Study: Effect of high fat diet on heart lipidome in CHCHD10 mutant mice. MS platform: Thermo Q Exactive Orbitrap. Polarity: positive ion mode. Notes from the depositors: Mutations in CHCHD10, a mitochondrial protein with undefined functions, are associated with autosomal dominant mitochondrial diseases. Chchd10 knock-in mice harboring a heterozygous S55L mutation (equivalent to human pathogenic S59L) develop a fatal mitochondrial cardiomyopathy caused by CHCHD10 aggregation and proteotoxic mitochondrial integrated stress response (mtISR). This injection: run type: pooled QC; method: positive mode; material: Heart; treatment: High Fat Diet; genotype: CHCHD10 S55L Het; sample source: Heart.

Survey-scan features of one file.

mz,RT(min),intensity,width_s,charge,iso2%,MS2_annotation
570.3538,5.40,5.1e7,7,1,6,C30H53NO7P+
502.2916,5.45,5.0e7,9,1,5,
282.2782,5.52,1.0e7,9,1,-,
478.2916,5.55,3.2e7,7,1,4,
468.3672,5.55,1.1e7,12,1,-,CAR 20:2;O; C27H49NO5 [M+H]+
521.3415,5.57,1.9e8,9,-,-,
542.3201,5.57,5.1e7,9,1,-,C26H50NNaO7P+
558.2940,5.57,2.3e7,9,1,7,
1039.6689,5.57,1.6e7,6,1,17,
398.3253,5.64,9.6e6,9,1,3,CAR 16:1; C23H43NO4 [M+H]+
546.3540,5.69,6.0e7,7,1,6,LPC 20:3; C28H52NO7P [M+H]+
570.3538,5.71,8.1e7,9,1,7,C30H53NO7P+
562.3489,5.71,1.1e7,7,1,7,
424.3408,5.81,2.0e7,9,1,4,C25H46NO4+
400.3411,5.88,6.1e7,9,1,3,C23H46NO4+
528.3073,5.88,1.7e7,7,1,6,LPE 22:5; C27H46NO7P [M+H]+
496.3387,5.93,8.7e7,7,1,5,C24H51NO7P+
426.3567,6.03,8.5e7,9,1,4,C25H48NO4+
572.3698,6.03,2.2e7,9,1,7,
444.3671,6.08,3.4e7,10,1,5,CAR 18:0;O; C25H49NO5 [M+H]+
522.3541,6.10,4.3e8,7,1,5,LPC 18:1; C26H52NO7P [M+H]+
544.3361,6.10,3.3e7,6,1,-,
529.3977,6.10,1.8e7,7,1,-,
560.3098,6.10,1.3e7,6,1,9,
1043.7003,6.13,1.0e7,7,1,22,
1017.6845,6.15,4.9e7,6,1,15,
496.3386,6.17,1.7e9,10,1,5,
991.6689,6.17,1.6e8,7,1,17,C48H101N2O14P2+
1013.6508,6.17,2.7e7,7,1,22,C48H100N2NaO14P2+
518.3203,6.20,6.3e7,11,1,-,
534.2939,6.22,2.7e7,11,1,6,
452.3721,6.22,2.1e7,8,1,5,C27H50NO4+
470.3828,6.25,3.2e7,11,1,5,CAR 20:1;O; C27H51NO5 [M+H]+
1024.7287,6.27,2.0e7,7,1,19,
529.3979,6.29,4.8e8,8,1,5,
528.3918,6.29,3.1e7,8,-,-,
551.3797,6.29,2.7e7,8,1,5,
567.3536,6.29,1.2e7,8,1,10,
1057.7883,6.29,1.1e7,7,1,22,
548.3696,6.31,3.0e7,8,1,13,
